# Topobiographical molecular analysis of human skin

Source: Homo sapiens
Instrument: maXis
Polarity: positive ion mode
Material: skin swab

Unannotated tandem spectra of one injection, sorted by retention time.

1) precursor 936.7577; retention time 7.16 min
over 50% | 934.5646	919.6592	285.2763	465.3407	933.5356	237.0855
20 to 50% | 208.1204	438.6653	812.5227	298.1943	920.6585	230.1294	263.1773	478.3450	555.8323	177.1150	180.0987	193.1152

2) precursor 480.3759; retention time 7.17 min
over 50% | 471.3254	471.8224	469.3463	468.8465	477.8578
20 to 50% | 477.3567	221.1384	469.8416	373.2099	478.8670	472.3284	133.0861	307.2635	478.3733	340.7097	373.7122	233.0719	290.1815

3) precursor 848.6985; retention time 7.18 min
over 50% | 831.6024
20 to 50% | 832.6125	285.2775	221.1402	329.3009	133.0825	397.2231	337.0994	699.5256	89.9667	824.1660
5 to 20% | 726.3296	833.6072	833.5285	207.1206	307.2631	543.9641	720.2656

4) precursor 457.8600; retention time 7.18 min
over 50% | 449.3090	446.8290
20 to 50% | 447.3313	449.8105	447.8339	455.3416
5 to 20% | 348.7202	351.1973	455.8477	340.2042	243.1540	450.3068	340.7134	133.0863	456.3473	232.1206	298.1684	221.1340

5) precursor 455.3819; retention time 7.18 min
over 50% | 446.8304	449.3094
20 to 50% | 449.8065	447.8302	447.3326	340.2101	438.3162
5 to 20% | 133.0881	325.2891	448.3339	102.0676	351.7027	221.1349	437.3393	245.2204	157.1008	210.1174	434.0881

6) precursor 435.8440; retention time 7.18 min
over 50% | 427.2968
20 to 50% | 427.7980	424.8159	425.3163
5 to 20% | 329.1830	318.1944	425.8166	433.8214	433.3303	421.3555	434.3307	428.3007	199.1281	233.0651	221.1351	133.0853	326.7028	352.2381

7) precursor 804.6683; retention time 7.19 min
over 50% | 787.5791
20 to 50% | 788.5782	133.0843	329.3009	591.3608	177.1138	789.5858	307.2685
5 to 20% | 285.2735	265.1640	353.2112	241.2542	311.1976	221.1381	606.7651	309.1917	264.8379	220.1328

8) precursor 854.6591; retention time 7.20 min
over 50% | 850.6331	851.6338	562.3580
20 to 50% | 353.2277	321.2077	424.6861	243.1567	342.2750	157.1182	135.0972	328.9944	501.3236	574.4388	96.0483	293.1719	301.1821	309.1884	391.2629

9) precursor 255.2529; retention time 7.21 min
over 50% | 219.2098	149.1335
20 to 50% | 163.1463	121.1001	237.2232	153.1273	135.1169	139.1117	177.1644	111.1149	150.1365	123.1155	163.0746
5 to 20% | 220.2155	111.0819	167.1427	125.0954	109.1043

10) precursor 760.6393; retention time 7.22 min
over 50% | 743.5495
20 to 50% | 744.5522	285.2793
5 to 20% | 309.1885	745.5524	353.2175	757.4604	329.3044	133.0860	265.1656	177.1146	135.1010	310.1998	221.1400	612.4728	241.2545	327.1899	365.1311

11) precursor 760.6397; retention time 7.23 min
over 50% | 743.5475
20 to 50% | 133.0859	744.5534	285.2770	221.1377
5 to 20% | 309.1904	745.5607	449.2975	175.0951	265.1632	353.2214	177.1091	329.3043	241.2564	433.2473	450.3057	486.2966	757.4700

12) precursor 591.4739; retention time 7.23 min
over 50% | 411.3619
20 to 50% | 412.3648
5 to 20% | 429.3716	413.3682
up to 5% | 430.3751	135.1163	157.0996

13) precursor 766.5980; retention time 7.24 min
over 50% | 762.5781	763.5806	449.2967
20 to 50% | 589.4346	690.9849	95.0474	177.1092	444.5147	162.9053	221.1427	209.0968	337.1020	169.0995	335.2375	175.1317	228.1459	304.1534	663.4742

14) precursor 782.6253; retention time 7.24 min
over 50% | 307.2619
20 to 50% | 308.2648	765.5316	780.5571	721.5117	738.4633	285.2695	107.0813
5 to 20% | 426.7700	341.2015	435.0952	556.3948	335.2812	482.4501	121.1002	157.1231	299.1770	702.7106

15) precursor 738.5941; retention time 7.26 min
over 50% | 307.2646
20 to 50% | 721.5079	722.5131	308.2675
5 to 20% | 411.3665	308.1962	175.1407	647.2675	500.3044	572.3842	137.1292	243.1210	246.1438	395.3164	497.3735	735.5325	147.1286	233.1707

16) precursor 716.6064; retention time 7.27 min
over 50% | 699.5187	133.0848
20 to 50% | 221.1400	700.5244	353.2054	97.0624	307.2606	503.3061
5 to 20% | 146.0886	292.8487	145.1457	371.2358	665.4532	297.8410	356.8770	563.0704	713.5048	125.1354

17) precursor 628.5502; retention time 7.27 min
over 50% | 611.4726
20 to 50% | 612.4766
5 to 20% | 285.2773	221.1388	177.1112	415.2541	329.3034	133.0861	613.4856	523.4212	330.3110	265.1673	327.2033	286.2766	416.2609
up to 5% | 178.1126	283.1436	626.4349

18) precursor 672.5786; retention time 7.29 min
over 50% | 655.4995
20 to 50% | 656.4993	221.1395	133.0870
5 to 20% | 459.2850	329.3012	365.1364	163.0782	285.2751	669.4208	141.0877	658.5139	670.4222	177.1102	283.2596	215.1609	460.2890	149.0619

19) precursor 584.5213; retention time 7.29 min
over 50% | 567.4470	568.4500
20 to 50% | 177.1120	371.2256	285.2792
5 to 20% | 133.0851	265.1636	329.3034	221.1386	569.4508	330.3103	283.1756	178.1170	372.2333	327.2028	161.1175
up to 5% | 241.2515	479.3961

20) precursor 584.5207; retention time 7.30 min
over 50% | 567.4470
20 to 50% | 568.4488	371.2268
5 to 20% | 285.2790	177.1128	133.0856	329.3034	569.4525	221.1391
up to 5% | 265.1650	327.1980	523.4143	309.1892	241.2500	372.2336	286.2839	197.2255	283.1708

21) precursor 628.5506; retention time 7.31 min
over 50% | 611.4711
20 to 50% | 612.4741	415.2573
5 to 20% | 221.1395	177.1136	133.0852	353.2124	329.3069	285.2827	283.2666	613.4754	265.1660	365.1275
up to 5% | 523.4250	622.4325	241.2557	286.2802	309.1889

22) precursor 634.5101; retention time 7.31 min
over 50% | 283.2619	632.9122	284.2666
20 to 50% | 337.1068	365.1397	631.5007	313.6692	461.4115	622.4250	139.1108	166.0879	177.1125	390.7203	157.0983	163.0729	232.0820	309.1534	205.0938

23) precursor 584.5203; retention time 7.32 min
over 50% | 567.4451
20 to 50% | 568.4493	133.0854
5 to 20% | 285.2762	371.2283	177.1109	569.4499	329.3037	221.1369	372.2331	309.1928
up to 5% | 178.1150	286.2825	265.1662	117.0892	327.2000	330.3094	353.2136

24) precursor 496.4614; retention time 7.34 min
over 50% | 479.3946
20 to 50% | 480.3979	283.1757
5 to 20% | 133.0864	177.1121	285.2786	329.3059	481.4011
up to 5% | 221.1405	284.1804	286.2796	241.2543	197.2263	117.0923	435.3669	265.1647	127.1485

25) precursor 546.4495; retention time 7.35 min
over 50% | 283.2641	337.1030
20 to 50% | 338.1174	228.9818	221.1463	543.4427	156.1131	144.0769	229.8311	235.2432	491.3087	132.0959	369.3017	199.1186	390.2806	467.3463	191.0871	275.2015

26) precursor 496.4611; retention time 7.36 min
over 50% | 479.3946
20 to 50% | 480.3982	283.1756
5 to 20% | 177.1126	133.0862	285.2798
up to 5% | 481.3979	329.3050	221.1385	284.1797	239.1443	241.2536	265.1647	391.3396	286.2795

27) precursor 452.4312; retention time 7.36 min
over 50% | 435.3679
20 to 50% | 239.1481	436.3682
5 to 20% | 133.0859	285.2787	177.1124	329.3019
up to 5% | 437.3716	391.3378	141.1596	151.0973	197.2254	221.1382	135.1008	240.1531	395.3655	241.2483	117.0899

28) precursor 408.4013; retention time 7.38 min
over 50% | 391.3415
20 to 50% | 195.1235	392.3458
5 to 20% | 133.0860	177.1123	196.1257	285.2776	151.0976
up to 5% | 393.3545	241.2485	197.2275	347.3207	329.3051	286.2854

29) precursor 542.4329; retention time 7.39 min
over 50% | 283.2638
20 to 50% | 533.8765
5 to 20% | 284.2665	534.8848	536.3554	534.3758	536.8547	133.0866	525.3692	535.3748	261.1084	285.2695	540.4470
up to 5% | 438.1533	509.9978	273.1633	534.4322	391.1922

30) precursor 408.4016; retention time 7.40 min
over 50% | 391.3411
20 to 50% | 195.1222	392.3467
5 to 20% | 133.0852	285.2776	196.1263	177.1097	141.1649	113.1320
up to 5% | 241.2508	393.3505	151.0957	107.0700	197.2289	345.1911	111.0117	111.1165	279.2336

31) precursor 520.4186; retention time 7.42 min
over 50% | 283.2631
20 to 50% | 511.8622	514.3454	514.8398
5 to 20% | 133.0849	512.3617	284.2673	515.3492	282.7733	392.7355	471.3091	485.7711	490.3615	124.0768	125.0977	385.9599	499.3825	338.1018

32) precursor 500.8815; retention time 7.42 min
over 50% | 283.2625
20 to 50% | 489.8494	498.3621	492.3261	498.8599	284.2672	492.8286
5 to 20% | 490.3484	499.3626	133.0837	490.8568	285.2679	493.3226
up to 5% | 107.0855	177.1134	351.2389	498.9206	254.1416

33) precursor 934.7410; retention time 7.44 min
over 50% | 283.2632
5 to 20% | 284.2667
up to 5% | 917.6506	918.6487	177.1068	285.2726	353.2109

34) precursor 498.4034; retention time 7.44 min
over 50% | 283.2626
20 to 50% | 492.3267	489.8457
5 to 20% | 284.2631	490.3530	285.2703	346.7149	395.2694	483.4295	135.0788	384.0600	469.3214	490.8596	496.3782	95.0843	455.2906	461.3632	284.3336

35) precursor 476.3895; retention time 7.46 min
over 50% | 283.2631
20 to 50% | 385.2200	470.8191	467.8375	459.2938	470.3192
5 to 20% | 127.0362	284.2649	468.3355	153.0173	459.3458	460.2882	199.0243	139.0523	132.9588	386.2167	459.8415	252.1699

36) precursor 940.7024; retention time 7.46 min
over 50% | 283.2631
20 to 50% | 285.2723	481.2737	266.2053	936.6601	134.0892	559.3024	677.4476	125.0599	481.3682	938.2657	124.1144	269.1591	284.2632	287.1805	309.1432	361.2003	746.7271

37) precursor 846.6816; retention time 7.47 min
over 50% | 283.2621
5 to 20% | 284.2669	829.5957	830.5883
up to 5% | 133.0861	285.2679	516.4166	311.1847	415.3467	580.5002	157.1283	281.2455	353.2317	557.2354	285.1120	423.2534	146.1127	240.1541

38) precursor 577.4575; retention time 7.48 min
over 50% | 309.2798	310.2804
20 to 50% | 337.1027	365.1396
5 to 20% | 569.4000	133.0863	261.1084	568.8945	575.4015	338.1064	569.8912	570.4072	262.1125	177.1084	507.2714	572.3784	383.0203	153.0821

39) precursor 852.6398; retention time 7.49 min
over 50% | 848.6135	283.2662	284.2681	175.1646	595.3264
20 to 50% | 849.6201	259.1321	851.0220	233.0769	521.1492	790.6032	340.2404	831.5949	195.1043	370.1755	596.3330	726.0247	153.0895

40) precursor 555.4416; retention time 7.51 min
over 50% | 309.2780
20 to 50% | 547.3834	310.2819
5 to 20% | 546.8876	133.0862	549.8672	177.1130	547.8989	549.3595	317.7251	124.0856	102.0676	340.2109	437.2490	553.3977	221.1400	529.3102	209.1200

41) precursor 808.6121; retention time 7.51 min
over 50% | 804.6036	551.3005	804.5955	806.5984	283.2603	805.6002	284.2689	486.4812	175.1277	507.2668
20 to 50% | 142.0956	152.0604	221.1429	234.2317	285.2773	805.4625	124.9953	215.1638

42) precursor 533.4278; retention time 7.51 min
over 50% | 309.2789	524.8696
20 to 50% | 310.2813	525.3712
5 to 20% | 527.3452	525.8680	527.8499	95.0861	133.0863	188.1055	526.3776	311.2817	247.2405	515.3461	528.3533	503.3157	487.2885	295.6846

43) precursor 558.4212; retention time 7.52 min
over 50% | 309.2793	555.9023	310.2823	555.3953
20 to 50% | 546.8866	547.3837	556.3959	549.8661	549.3613	547.8845	109.1010	548.3873	337.1039
5 to 20% | 353.3026	452.7992	137.0990	227.1621	243.1522

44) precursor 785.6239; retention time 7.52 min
over 50% | 283.2611
20 to 50% | 284.2664
5 to 20% | 783.5335	415.3414	424.3175	401.3366	527.3085	326.6509	565.3138	199.0287	354.2226	642.9651	782.4226	365.1332	441.2721	529.3469	133.0918	163.1466

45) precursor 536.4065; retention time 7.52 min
over 50% | 309.2795
20 to 50% | 533.3834	525.3711	533.8857	310.2810	524.8699	534.3867
5 to 20% | 527.3519	133.0843	527.8528	525.8781	528.3653	177.1098	526.3775	337.1054	231.0595	311.2857
up to 5% | 262.1172

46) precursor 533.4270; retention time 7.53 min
over 50% | 309.2779	524.8677
20 to 50% | 525.3751
5 to 20% | 310.2809	527.3482	188.1027	527.8455	528.3531	95.0852	311.2852	133.0834	321.2396	97.1005	525.8749	526.3908	524.8136	135.1156	456.2155

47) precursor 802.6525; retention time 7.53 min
over 50% | 283.2639
20 to 50% | 284.2681
5 to 20% | 786.5560	282.2417	337.1005	785.5627	788.5648	281.1638	488.3391	95.0881	204.1637	247.1649	451.6657	561.3054	166.1315	253.9409	565.3323	309.1954

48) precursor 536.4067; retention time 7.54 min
over 50% | 309.2775	533.3809	527.3448	533.8862
20 to 50% | 534.3858	310.2813	524.8695	527.8520	525.3669
5 to 20% | 525.8696	133.0895	97.0995	266.2505	311.2809	525.2927	342.7386	534.8828	153.0943

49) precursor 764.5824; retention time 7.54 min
over 50% | 507.2771	761.5692
20 to 50% | 283.2635	508.2731	285.2676	760.5639	337.1013	163.0754	144.0791	210.1159	141.1113	451.3446	177.1114	407.0567	489.3489	549.0046	175.1346	215.1404

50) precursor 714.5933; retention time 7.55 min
over 50% | 283.2627
20 to 50% | 284.2656
5 to 20% | 697.5048	698.5101	285.2700
up to 5% | 699.5189	415.3418	133.0873	291.2242	503.4090	409.4148	459.3721	221.1415	283.3257	610.4683	102.0716	711.4768	287.1489

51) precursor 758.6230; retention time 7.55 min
over 50% | 283.2622
20 to 50% | 284.2648
5 to 20% | 741.5354	365.1371	190.1261	516.3256	244.8260	245.8506	756.5476	326.2303	223.1461	245.1465	366.1217	177.1077	221.2256	742.5299	126.1583	418.2242

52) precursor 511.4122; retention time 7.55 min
over 50% | 309.2788
20 to 50% | 502.8560	505.8373	505.3353	503.3550
5 to 20% | 310.2829	504.3633	503.8670	509.3722	149.1331	480.8443	93.0708	254.1471	287.1937	506.3419	232.1244	446.2310	109.1001

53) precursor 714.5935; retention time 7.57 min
over 50% | 283.2614
20 to 50% | 697.5087	698.5164	284.2659
5 to 20% | 221.1408	141.1138	712.5528	285.2675	325.6814	699.4966	117.0927	494.3056	317.8421	713.0270	97.0683	175.0935	331.7014	415.3373

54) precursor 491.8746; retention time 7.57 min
over 50% | 309.2785	483.3218	480.8445
20 to 50% | 310.2815	483.8202	489.3555
5 to 20% | 481.3485	265.2556	482.3420	109.1024	481.8629	489.8501	107.0855	482.8656	105.0664	298.1877	211.1173	279.1904

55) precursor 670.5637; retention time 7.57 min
over 50% | 283.2630
20 to 50% | 284.2682
5 to 20% | 653.4871	654.4890
up to 5% | 655.4878	285.2690	459.3633	415.3375	430.2442	347.2587	188.1001	281.1407	149.0620	255.1752	450.2896	167.1043	285.3033	327.3036

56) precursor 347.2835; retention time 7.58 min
over 50% | 151.0886	315.1926	105.0346	175.1514	309.2271	227.0992	315.1608	163.0831	223.0186

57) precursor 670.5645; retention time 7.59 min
over 50% | 283.2629
20 to 50% | 284.2649	653.4810
5 to 20% | 654.4926	365.1315	371.2283	589.4360	423.7609	655.5048	221.1401	590.4254	113.0595	415.3442	133.0835
up to 5% | 187.1252	190.1126	265.1665	163.1061

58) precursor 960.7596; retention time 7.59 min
over 50% | 309.2784
20 to 50% | 310.2822
5 to 20% | 311.2793	121.0983	944.6409	165.0928	353.2130	502.8254	173.0003	403.9141	488.3427	708.8231	365.1506	373.7957	421.2025	142.1171	226.1653	302.2565

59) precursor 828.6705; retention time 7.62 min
over 50% | 309.2788
20 to 50% | 310.2826
5 to 20% | 811.5740	812.5816	311.2826
up to 5% | 133.0878	551.3091	107.0901	442.3629	813.5825	95.0855	308.2859	825.4484	147.1152	309.1943	441.3617

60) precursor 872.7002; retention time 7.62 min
over 50% | 309.2776
20 to 50% | 310.2806
5 to 20% | 855.5990	133.0856	365.1277	117.0884	856.6143	135.1121
up to 5% | 177.1146	397.2404	857.5904	453.3155	147.1176	183.1024	499.1357	109.0990	126.1383	282.1317

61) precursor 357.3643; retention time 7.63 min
over 50% | 163.0757
20 to 50% | 105.0342
5 to 20% | 321.3224	295.1918	303.3065	139.1121	181.1554	209.1892	247.2469	322.3176	237.2218
up to 5% | 233.2233	223.2034	355.2805	219.2094	251.2390	95.0862	125.0963

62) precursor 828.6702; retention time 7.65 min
over 50% | 309.2786
20 to 50% | 811.5748
5 to 20% | 310.2820	117.0927	812.5853	231.1982	289.2294	813.5381
up to 5% | 335.2829	809.7126	337.1774	825.9556	105.1173	290.0584	483.3638	397.2324	471.3393	91.0529

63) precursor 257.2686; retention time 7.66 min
over 50% | 187.1675	103.0749	237.2222
20 to 50% | 149.1329	109.1023	98.0680	153.1248	173.1567	163.0739	159.1401	117.0938	125.0973	219.2100	121.0990	157.1184	201.1849	181.1759	110.1065

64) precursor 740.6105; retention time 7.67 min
over 50% | 309.2790
20 to 50% | 310.2796
5 to 20% | 723.5227	133.0858	724.5263
up to 5% | 99.0431	177.1112	353.3178	265.1674	568.8702	175.1384	311.2808	441.3698	471.7800	173.1599	234.1680	409.8461	165.0903

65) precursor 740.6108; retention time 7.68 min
over 50% | 309.2788
20 to 50% | 723.5258	310.2817
5 to 20% | 724.5207	133.0848	311.2855	265.1646
up to 5% | 221.1343	177.1167	353.2938	725.5309	737.5447	309.1925	396.2465	725.6071	365.1411	283.2664	331.2020

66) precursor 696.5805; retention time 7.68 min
over 50% | 309.2779	679.5042
20 to 50% | 310.2819
5 to 20% | 680.4982	295.9431	441.3518	624.8836	265.1618	290.1466	656.9612	125.0599	137.1084	177.0010	285.2968	353.3070	602.7659	124.0746	353.0636

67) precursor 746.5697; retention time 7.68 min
over 50% | 743.5369	311.2936	463.2534	310.2821	744.5396	507.3253	113.0574	133.0872	229.8040	439.2657	490.2604	253.1561	429.3755	742.5637	124.9243	157.1184	267.1568	724.4721

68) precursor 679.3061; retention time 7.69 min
over 50% | 365.1359	337.1046
20 to 50% | 366.1395
5 to 20% | 309.2774	338.1085	367.1395
up to 5% | 310.2863	339.1033	677.5023	433.3597	171.9715	582.5526

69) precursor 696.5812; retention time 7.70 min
over 50% | 309.2789
20 to 50% | 679.5017
5 to 20% | 310.2834	133.0854	680.5078	311.2813	353.3077	117.0863
up to 5% | 177.1152	221.1405	309.1887	397.3321	232.1308	335.2999	267.1698	681.5175	157.1226	485.3813

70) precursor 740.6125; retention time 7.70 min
over 50% | 309.2797
20 to 50% | 723.5211	310.2831
5 to 20% | 102.0657	156.9689	194.0144	705.4128	101.0618	108.0858	175.1515	251.1196	265.1703	322.2780	257.1866	321.2472	327.2119	417.1560	544.4955

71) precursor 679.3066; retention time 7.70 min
over 50% | 365.1358
20 to 50% | 337.1055	366.1375
5 to 20% | 338.1055	309.2800
up to 5% | 310.2763	367.1497	677.4396	243.0997	124.0790	677.5861	424.1949	133.0820

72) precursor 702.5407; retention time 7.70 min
over 50% | 365.1369
20 to 50% | 184.0731	105.0309	310.2889	420.2440	312.2801	305.8692	172.0210	117.0541	151.0666	298.2633	207.7938	699.4316	163.0784	387.1993	419.2265	570.3839	121.1004

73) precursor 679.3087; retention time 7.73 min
over 50% | 365.1363	337.1054
20 to 50% | 366.1371
5 to 20% | 338.1104
up to 5% | 367.1485	339.1079	309.2816	124.0812	261.0948	235.0329	313.2859	146.1055	245.1299	677.4520	177.1135	310.2911

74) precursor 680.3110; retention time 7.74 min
over 50% | 365.1350	337.1055
20 to 50% | 366.1390
5 to 20% | 338.1077	449.3156	367.1455	199.1242	284.2859
up to 5% | 134.0846	363.2610	141.0949	283.2819	314.2720	397.2120	166.1240	283.2551	302.8583	345.2282
